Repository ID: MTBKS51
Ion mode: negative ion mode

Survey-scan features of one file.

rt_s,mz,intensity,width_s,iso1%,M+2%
476,170.829,9.4e0,3,-,-
476,151.875,8.9e0,7,-,-
476,100.931,2.3e1,10,-,-
476,143.865,4.3e0,5,-,-
477,125.871,2.8e1,7,-,-
477,159.858,1.0e1,3,-,-
477,207.835,6.1e0,6,-,-
478,160.840,1.5e1,5,-,-
478,114.934,1.2e1,11,-,-
478,161.863,1.1e1,5,-,-
478,174.881,1.0e1,4,-,-
478,112.988,1.1e1,7,-,-
478,205.837,8.1e0,4,-,-
478,152.900,5.1e0,3,-,-
479,206.968,1.3e1,4,-,-
479,172.830,1.0e1,5,-,-
479,146.929,1.1e1,4,-,-
479,477.100,6.1e0,6,-,-
479,355.167,5.1e0,5,-,-
480,125.929,1.1e1,4,-,-
481,562.100,4.3e1,13,-,-
482,564.104,1.6e1,5,-,-
482,178.983,1.2e1,3,-,-
482,173.869,1.0e1,5,-,-
482,127.871,1.7e1,7,-,-
482,160.844,1.4e1,5,-,-
482,162.833,1.3e1,3,-,-
483,100.933,1.7e1,6,-,-
483,505.147,6.1e0,9,-,-
483,177.848,6.1e0,5,-,-
484,179.839,6.8e0,4,-,-
484,103.917,1.1e1,6,-,-
485,174.878,1.2e1,8,-,-
485,206.974,1.3e1,5,-,-
486,146.938,1.7e1,13,-,-
486,136.906,5.5e0,6,-,-
486,531.286,5.1e0,4,-,-
486,112.985,1.1e1,6,-,-
487,117.926,2.1e1,3,-,-
487,205.835,7.1e0,3,-,-
489,102.945,2.3e1,6,-,-
489,170.832,1.1e1,3,-,-
489,123.900,6.1e0,6,-,-
489,172.872,8.1e0,3,-,-
490,173.873,1.7e1,7,-,-
490,162.983,1.4e1,6,-,-
490,134.987,1.1e1,7,-,-
490,188.854,5.8e0,5,-,-
490,176.826,3.0e0,5,-,-
491,134.896,1.6e1,11,-,-
491,136.892,8.1e0,5,-,-
491,187.844,7.7e0,4,-,-
492,117.929,1.9e1,7,-,-
492,141.870,1.2e1,6,-,-
492,183.015,1.2e1,3,-,-
492,405.266,6.6e0,4,-,-
493,425.085,6.1e0,4,-,-
493,124.889,5.1e0,5,-,-
493,206.971,1.7e1,7,-,-
494,103.918,2.0e1,5,-,-
494,118.994,1.0e1,9,-,-
494,143.987,6.1e0,6,-,-
494,123.902,6.1e0,4,-,-
494,122.890,4.7e0,6,-,-
494,199.804,7.1e0,4,-,-
495,125.872,3.5e1,21,-,-
495,183.011,1.2e1,5,-,-
495,178.980,1.1e1,12,-,-
495,159.865,1.1e1,4,-,-
495,125.931,8.1e0,6,-,-
496,144.927,1.0e1,4,-,-
496,199.855,7.1e0,3,-,-
496,100.932,2.1e1,9,-,-
497,180.864,7.1e0,5,-,-
497,117.924,2.2e1,3,-,-
497,162.844,1.9e1,6,-,-
497,134.984,9.1e0,6,-,-
498,102.946,2.9e1,4,-,-
498,125.925,1.2e1,7,-,-
498,141.868,1.1e1,6,-,-
499,215.866,5.6e0,3,-,-
499,102.950,2.6e1,6,-,-
499,197.808,1.6e1,4,-,-
500,173.868,1.5e1,7,-,-
500,101.941,9.1e0,6,-,-
500,137.008,4.6e1,19,-,-
500,100.937,1.9e1,5,-,-
500,172.828,9.1e0,7,-,-
500,325.182,7.1e0,4,-,-
501,168.840,1.2e1,4,-,-
501,159.870,1.2e1,6,-,-
502,143.865,1.2e1,6,-,-
502,217.858,7.1e0,5,-,-
502,205.842,7.1e0,5,-,-
503,162.980,1.6e1,6,-,-
503,183.012,1.1e1,5,-,-
504,136.898,8.1e0,3,-,-
504,153.874,7.6e0,4,-,-
504,151.875,4.1e0,3,-,-
504,146.938,1.5e1,2,-,-
